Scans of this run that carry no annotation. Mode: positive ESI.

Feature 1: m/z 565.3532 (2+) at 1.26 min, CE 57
79.0542 8
89.0597 11
95.0490 5
103.0541 5
105.0699 100
133.0856 8
282.2798 6
310.3108 6
1008.6104 12

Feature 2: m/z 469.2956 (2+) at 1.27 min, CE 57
79.0543 7
89.0597 32
91.0541 11
95.0492 8
103.0543 11
105.0699 100
121.0647 19
133.0858 14
452.3666 10
816.4941 12

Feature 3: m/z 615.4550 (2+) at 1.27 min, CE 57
85.1012 13
87.0442 16
89.0597 100
117.0913 10
133.0859 62
177.1121 35
199.1256 12
221.1384 23
243.1507 11
341.3421 9

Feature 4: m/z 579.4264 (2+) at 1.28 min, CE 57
85.1013 15
87.0442 11
89.0597 100
105.0701 10
117.0912 7
133.0858 48
177.1121 30
199.1256 12
221.1386 15
313.3097 7

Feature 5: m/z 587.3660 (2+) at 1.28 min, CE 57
89.0597 12
95.0490 5
103.0543 8
105.0699 100
133.0862 7
1052.6337 10

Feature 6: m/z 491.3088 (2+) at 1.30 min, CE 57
79.0542 11
89.0598 27
91.0543 8
95.0492 8
103.0543 13
105.0699 100
121.0648 20
133.0861 14
216.6366 8
860.5169 8

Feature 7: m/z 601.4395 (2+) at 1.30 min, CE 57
85.1013 11
87.0440 18
89.0597 100
117.0911 12
133.0860 63
177.1122 34
199.1261 8
221.1383 23
243.1516 10
313.3108 8

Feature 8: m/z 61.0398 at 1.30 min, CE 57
54.3328 1
54.4554 2
55.0996 1
58.5063 1
61.0398 100

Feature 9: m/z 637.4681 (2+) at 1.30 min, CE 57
89.0597 100
117.0911 10
133.0859 72
177.1123 37
199.1254 19
216.6093 10
221.1385 24
229.6519 7
243.1521 8
557.4472 7

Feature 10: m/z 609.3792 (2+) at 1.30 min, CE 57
89.0597 16
91.0547 4
95.0493 5
103.0544 7
105.0699 100
121.0647 4
133.0857 11
177.1121 6
225.1271 5
1096.6615 11

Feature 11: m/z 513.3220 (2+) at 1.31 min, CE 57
79.0540 8
89.0598 28
91.0545 10
95.0490 8
103.0546 11
105.0700 100
121.0648 27
133.0859 20
177.1124 10
904.5507 11

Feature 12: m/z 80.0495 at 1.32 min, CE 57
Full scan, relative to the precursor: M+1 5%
53.0388 4
80.0495 100

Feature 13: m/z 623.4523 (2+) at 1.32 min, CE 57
87.0442 19
89.0597 100
97.1009 6
117.0907 11
133.0858 57
177.1123 37
199.1250 11
221.1386 22
243.1505 7
313.3108 8

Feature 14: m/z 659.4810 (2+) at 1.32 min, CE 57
97.1011 13
117.0911 20
133.0859 100
177.1122 58
199.1251 15
221.1382 34
229.6519 12
251.6651 9
341.3424 14
385.3671 10

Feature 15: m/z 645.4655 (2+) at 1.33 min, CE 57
89.0597 100
117.0910 12
133.0858 75
177.1121 45
199.1254 14
221.1384 28
243.1501 8
313.3095 10
353.2159 7
357.3364 7

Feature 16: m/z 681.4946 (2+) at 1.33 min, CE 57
97.1012 11
117.0910 19
133.0858 100
177.1120 57
199.1257 18
221.1382 32
243.1525 19
341.3415 13
601.4679 16
664.4548 19

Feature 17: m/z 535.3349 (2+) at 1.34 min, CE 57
79.0542 9
87.0442 7
89.0597 35
91.0542 9
103.0542 10
105.0699 100
121.0649 25
133.0859 21
177.1120 10
948.5729 10

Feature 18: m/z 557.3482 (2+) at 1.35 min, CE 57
79.0541 12
87.0442 11
89.0597 54
91.0542 13
103.0543 10
105.0698 100
121.0648 24
133.0857 29
177.1121 15
221.1390 9

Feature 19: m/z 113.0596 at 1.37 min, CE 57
67.0540 11
68.0576 16
96.0889 100

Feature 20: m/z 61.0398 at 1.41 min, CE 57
61.0398 100

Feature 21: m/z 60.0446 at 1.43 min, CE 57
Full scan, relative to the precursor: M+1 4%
60.0446 100
60.0810 5

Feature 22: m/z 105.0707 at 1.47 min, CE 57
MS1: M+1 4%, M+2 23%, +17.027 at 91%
59.0671 6
60.0733 12
77.0758 100
105.0709 52

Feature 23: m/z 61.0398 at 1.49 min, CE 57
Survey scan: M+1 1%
50.2217 1
52.2114 1
61.0398 100

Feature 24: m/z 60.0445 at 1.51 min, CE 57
60.0446 100
60.0810 10

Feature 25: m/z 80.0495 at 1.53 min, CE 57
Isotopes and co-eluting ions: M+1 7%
53.0388 4
80.0495 100

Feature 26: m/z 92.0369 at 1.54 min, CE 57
52.0184 100
53.8052 49
75.7931 54

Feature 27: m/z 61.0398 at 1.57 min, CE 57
52.7262 1
57.9666 1
61.0398 100

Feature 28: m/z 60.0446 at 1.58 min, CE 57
54.5137 2
60.0446 100

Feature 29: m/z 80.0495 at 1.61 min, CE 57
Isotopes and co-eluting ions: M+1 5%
53.0388 4
80.0495 100

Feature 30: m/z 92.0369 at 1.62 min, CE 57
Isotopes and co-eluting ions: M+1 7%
52.0185 100
65.6889 45
68.5324 53
70.3651 60
83.9773 52

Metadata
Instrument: Thermo Q Exactive HF hybrid Orbitrap
This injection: run type: blank
Data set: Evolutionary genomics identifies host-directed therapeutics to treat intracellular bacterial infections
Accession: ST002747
